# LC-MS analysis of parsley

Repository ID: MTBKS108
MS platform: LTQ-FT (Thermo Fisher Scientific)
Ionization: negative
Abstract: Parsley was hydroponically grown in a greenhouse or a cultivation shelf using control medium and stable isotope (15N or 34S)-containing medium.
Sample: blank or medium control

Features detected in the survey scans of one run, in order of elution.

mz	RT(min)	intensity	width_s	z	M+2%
407.2832	63.78	1.6e3	63	-	-
491.1327	63.78	1.2e3	17	-	-
690.9398	63.83	2.0e3	29	-	-
789.6433	63.83	1.3e3	29	-	-
345.4723	63.83	7.7e2	14	-	-
614.1684	63.88	2.6e3	20	-	-
921.2450	63.88	1.3e3	29	-	-
425.1957	63.88	7.2e2	20	-	-
611.6081	63.92	8.0e2	17	-	-
421.2624	63.97	1.9e3	40	1	-
1118.8855	63.97	7.5e2	237	-	-
614.1487	64.02	1.9e3	26	-	-
419.2469	64.02	1.8e3	283	-	-
690.9092	64.02	1.8e3	20	-	-
493.1301	64.02	1.2e3	95	-	-
317.2151	64.02	9.2e2	106	-	-
405.2677	64.07	2.4e3	231	1	-
614.1407	64.07	2.0e3	14	-	-
789.6042	64.07	1.4e3	11	-	-
345.4603	64.07	8.6e2	17	-	-
368.4890	64.07	7.3e2	32	-	-
690.9244	64.12	2.1e3	17	-	-
403.2520	64.12	2.0e3	95	-	-
614.1583	64.16	2.2e3	23	-	-
789.6271	64.16	1.4e3	17	-	-
502.4961	64.16	9.7e2	37	-	-
506.1064	64.16	7.6e2	17	-	-
221.8424	64.16	7.3e2	23	-	-
425.1915	64.16	7.2e2	52	-	-
275.1683	64.21	1.8e3	49	-	-
480.4942	64.31	1.4e3	282	-	-
520.0846	64.31	8.4e2	32	-	-
559.8891	64.31	8.3e2	180	-	-
614.1753	64.36	2.5e3	43	-	-
690.9389	64.36	2.1e3	17	-	-
1105.4893	64.36	1.7e3	32	-	-
1348.9422	64.36	1.4e3	80	-	-
333.2099	64.36	8.1e2	34	-	-
1381.8472	64.40	1.8e3	32	-	-
518.0924	64.40	1.3e3	43	-	-
